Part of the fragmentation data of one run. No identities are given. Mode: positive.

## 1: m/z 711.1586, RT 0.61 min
Product m/z | Relative
461.126 | 1000
505.116 | 754
711.159 | 486
667.169 | 141
287.074 | 108
462.130 | 104
506.119 | 91
523.127 | 91
479.137 | 80
625.158 | 66
329.085 | 36
493.116 | 33
419.116 | 27
668.172 | 26
693.148 | 16
373.075 | 15
401.105 | 14
626.162 | 13
524.129 | 10

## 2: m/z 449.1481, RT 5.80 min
Product m/z | Relative
393.086 | 1000
337.023 | 633
409.161 | 178
123.080 | 133
113.060 | 99
394.091 | 92
449.149 | 88
169.086 | 75
260.992 | 67
133.065 | 51
137.096 | 47
101.060 | 42
109.065 | 42
115.075 | 41
125.060 | 40
315.259 | 37
393.061 | 36
157.085 | 35
131.070 | 34
315.245 | 33
111.080 | 32
141.091 | 29
315.274 | 28
338.026 | 27
109.101 | 26
134.068 | 25
434.113 | 25
121.101 | 24

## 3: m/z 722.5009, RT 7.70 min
Product m/z | Relative
581.513 | 1000
133.086 | 705
291.232 | 426
582.517 | 226
247.206 | 224
567.498 | 209
580.500 | 166
177.112 | 159
165.091 | 128
131.070 | 115
327.290 | 79
109.101 | 72
123.080 | 71
121.065 | 70
568.501 | 70
147.080 | 68
149.096 | 57
209.117 | 51
292.235 | 50
163.112 | 45
123.117 | 42
175.096 | 42
273.221 | 41
335.258 | 37
113.060 | 36
289.253 | 36
101.060 | 36
191.107 | 36

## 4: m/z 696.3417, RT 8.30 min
Product m/z | Relative
581.243 | 1000
525.180 | 313
637.305 | 274
582.246 | 157
638.309 | 61
554.486 | 41
526.183 | 38
393.087 | 37
469.117 | 34
555.488 | 21
337.024 | 15
123.041 | 12

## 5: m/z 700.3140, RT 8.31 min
Product m/z | Relative
659.287 | 1000
660.291 | 201
700.314 | 170
164.008 | 24
559.470 | 20
123.042 | 18
537.487 | 16
120.966 | 11
137.057 | 10

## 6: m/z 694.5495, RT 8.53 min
Product m/z | Relative
231.170 | 1000
447.358 | 902
553.481 | 412
419.363 | 301
199.180 | 182
227.175 | 160
185.165 | 159
448.361 | 125
213.160 | 116
465.366 | 102
464.385 | 101
554.487 | 85
532.445 | 73
552.505 | 72
186.149 | 65
420.366 | 54
123.080 | 50
132.102 | 50
232.173 | 49
413.275 | 33
118.086 | 32
564.436 | 32
334.273 | 30
627.591 | 24
614.048 | 23
109.101 | 23
140.143 | 22
115.075 | 21

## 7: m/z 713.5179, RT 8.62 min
Product m/z | Relative
713.519 | 1000
600.434 | 179
683.508 | 68
601.438 | 35
487.350 | 21
684.511 | 19
554.429 | 15
570.424 | 12
582.425 | 6
441.346 | 5
695.508 | 5

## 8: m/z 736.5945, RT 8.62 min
Product m/z | Relative
245.186 | 1000
447.358 | 870
199.180 | 259
419.363 | 243
227.175 | 231
448.361 | 132
465.367 | 111
200.164 | 98
464.384 | 80
532.447 | 73
578.453 | 70
581.513 | 64
132.102 | 56
246.189 | 56
427.291 | 49
420.365 | 41
358.270 | 28
663.542 | 27
560.441 | 26
200.184 | 26
550.458 | 25
466.371 | 21
313.248 | 19
228.178 | 17
334.274 | 16
579.455 | 15
267.243 | 14
154.159 | 12

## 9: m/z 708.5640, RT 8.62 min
Product m/z | Relative
245.186 | 1000
447.358 | 875
419.363 | 310
199.180 | 307
227.175 | 242
567.498 | 224
448.361 | 134
465.367 | 117
200.164 | 98
464.384 | 97
132.102 | 87
532.447 | 64
578.453 | 58
246.190 | 47
420.366 | 45
568.502 | 44
427.291 | 31
313.274 | 26
560.442 | 25
358.269 | 21
334.274 | 21
663.541 | 20
551.328 | 20
550.458 | 19
495.266 | 18
607.391 | 18
200.184 | 16
228.179 | 16

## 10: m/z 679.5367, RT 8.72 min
Product m/z | Relative
245.186 | 1000
435.358 | 722
509.185 | 693
407.363 | 515
199.180 | 411
227.176 | 184
621.310 | 157
271.205 | 153
565.248 | 150
335.177 | 145
132.102 | 143
453.122 | 136
537.486 | 123
200.164 | 122
279.114 | 120
436.361 | 116
223.051 | 114
551.325 | 100
538.491 | 97
408.366 | 88
246.190 | 77
123.080 | 57
520.446 | 49
452.384 | 42
243.174 | 39
177.068 | 38
235.978 | 38

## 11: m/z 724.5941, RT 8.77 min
Product m/z | Relative
231.170 | 1000
449.374 | 743
421.379 | 254
466.401 | 132
450.377 | 125
213.160 | 120
227.175 | 120
199.180 | 119
467.383 | 118
185.165 | 100
232.174 | 65
186.149 | 56
245.186 | 54
422.381 | 46
580.467 | 41
520.447 | 40
132.102 | 39
534.462 | 32
413.276 | 30
566.451 | 23
651.540 | 21
435.357 | 21
200.184 | 18
562.456 | 18
118.086 | 17
462.377 | 16
476.390 | 16
344.255 | 15

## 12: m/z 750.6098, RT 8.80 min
Product m/z | Relative
231.170 | 1000
475.389 | 850
447.394 | 295
227.175 | 158
185.165 | 157
492.416 | 145
476.392 | 136
213.160 | 131
199.180 | 119
493.397 | 84
132.102 | 64
232.174 | 62
186.149 | 61
448.398 | 57
413.275 | 50
560.479 | 45
546.462 | 41
592.466 | 36
606.484 | 30
344.254 | 29
118.086 | 28
362.306 | 28
479.384 | 23
461.373 | 22
380.317 | 21
677.560 | 21
245.186 | 21
595.527 | 19

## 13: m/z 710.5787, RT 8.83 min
Product m/z | Relative
449.373 | 1000
245.186 | 985
421.378 | 368
227.175 | 288
199.181 | 214
450.378 | 140
467.384 | 106
466.401 | 102
534.461 | 102
246.189 | 102
200.164 | 94
580.469 | 67
132.102 | 65
422.381 | 54
427.293 | 51
123.080 | 47
213.160 | 41
284.852 | 39
413.382 | 39
203.885 | 36
227.147 | 34
103.021 | 33
221.128 | 31
449.349 | 22

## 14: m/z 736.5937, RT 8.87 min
Product m/z | Relative
245.186 | 1000
475.389 | 755
447.394 | 344
199.180 | 310
227.175 | 230
476.393 | 168
493.399 | 107
492.416 | 102
132.102 | 85
200.164 | 82
560.478 | 73
448.398 | 52
246.190 | 49
606.483 | 48
427.292 | 33
362.306 | 27
200.184 | 24
578.488 | 22
691.573 | 21
228.179 | 19
358.269 | 19
313.248 | 18
588.471 | 18
561.480 | 17
447.362 | 17
494.403 | 15
314.207 | 14
155.118 | 13

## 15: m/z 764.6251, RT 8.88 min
Product m/z | Relative
245.186 | 1000
475.389 | 724
447.394 | 290
199.180 | 281
227.175 | 241
476.393 | 146
492.416 | 91
493.398 | 87
132.102 | 80
200.164 | 70
246.189 | 59
560.479 | 50
606.483 | 37
448.398 | 36
427.290 | 33
691.572 | 25
588.472 | 25
228.179 | 23
380.315 | 15
358.271 | 15
692.773 | 14
578.491 | 14
193.911 | 13
362.307 | 13
296.198 | 13
458.987 | 13
731.184 | 12
249.107 | 12

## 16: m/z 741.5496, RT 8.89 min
Product m/z | Relative
741.550 | 1000
628.466 | 168
711.539 | 65
629.469 | 43
712.543 | 20
515.382 | 16
582.460 | 15
598.455 | 13
610.456 | 7
392.253 | 6
497.372 | 5

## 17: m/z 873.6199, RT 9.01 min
Product m/z | Relative
455.313 | 1000
441.297 | 917
456.317 | 161
442.301 | 117
496.340 | 36
315.156 | 29
482.323 | 28

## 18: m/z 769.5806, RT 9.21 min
Product m/z | Relative
769.581 | 1000
656.497 | 174
739.570 | 72
657.500 | 28
610.490 | 21
740.574 | 15
626.486 | 15
543.413 | 15
638.487 | 9
497.407 | 8
751.569 | 6

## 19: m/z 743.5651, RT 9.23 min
Product m/z | Relative
743.565 | 1000
630.482 | 174
713.556 | 69
631.484 | 31
517.398 | 15
600.470 | 15
714.559 | 14
584.477 | 12
612.470 | 10
471.392 | 10
601.475 | 8
137.057 | 6
585.482 | 6

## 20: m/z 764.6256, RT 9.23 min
Product m/z | Relative
245.186 | 1000
503.421 | 697
475.425 | 303
199.180 | 274
227.175 | 268
504.424 | 126
200.164 | 81
132.102 | 77
588.509 | 75
520.448 | 73
521.427 | 70
476.429 | 55
246.190 | 51
358.270 | 34
427.291 | 31
390.337 | 27
634.517 | 25
475.457 | 23
228.178 | 21
503.383 | 21
606.520 | 21
154.159 | 18
475.391 | 18
616.504 | 17
123.042 | 17
200.184 | 15
719.601 | 13
731.466 | 13

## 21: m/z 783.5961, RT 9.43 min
Product m/z | Relative
783.597 | 1000
670.513 | 176
753.586 | 62
671.516 | 30
754.590 | 19
557.430 | 15
624.508 | 14
640.502 | 10
511.423 | 9
123.042 | 8
652.507 | 8
765.588 | 7
410.403 | 6
444.076 | 6
118.098 | 6
216.767 | 5

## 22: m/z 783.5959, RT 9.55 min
Product m/z | Relative
783.596 | 1000
684.528 | 108
753.585 | 68
670.514 | 28
685.531 | 20
754.590 | 13
571.443 | 13
525.438 | 10
740.489 | 9
252.156 | 9
104.947 | 9
765.569 | 9
638.525 | 9
322.352 | 8
381.467 | 8
303.217 | 8

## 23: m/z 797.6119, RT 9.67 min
Product m/z | Relative
797.612 | 1000
684.528 | 167
767.602 | 58
685.532 | 36
768.605 | 17
638.525 | 16
571.444 | 16
654.519 | 12
779.600 | 8
666.519 | 8
123.042 | 6

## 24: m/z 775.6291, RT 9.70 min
Product m/z | Relative
245.186 | 1000
503.457 | 729
531.451 | 442
199.180 | 400
227.176 | 293
200.164 | 146
132.102 | 119
504.459 | 106
123.041 | 104
548.477 | 82
532.455 | 77
427.291 | 69
549.461 | 62
475.463 | 44
197.078 | 43
755.294 | 43
725.422 | 41
200.183 | 40
477.228 | 39
154.159 | 38
730.603 | 38
342.816 | 36
400.967 | 34

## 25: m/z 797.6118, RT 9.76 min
Product m/z | Relative
797.613 | 1000
684.528 | 151
767.602 | 73
685.531 | 30
638.524 | 15
768.604 | 15
571.445 | 11
654.519 | 11
666.519 | 7
684.586 | 6

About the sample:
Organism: Streptomyces sp.
Instrument: Q Exactive
Study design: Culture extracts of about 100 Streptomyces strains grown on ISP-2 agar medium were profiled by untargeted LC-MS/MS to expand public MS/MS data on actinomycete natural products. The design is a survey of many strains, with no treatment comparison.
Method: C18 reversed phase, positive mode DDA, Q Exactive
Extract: methanol
Medium: ISP-2 agar
Time: 14 days
Material: culture extract
Project: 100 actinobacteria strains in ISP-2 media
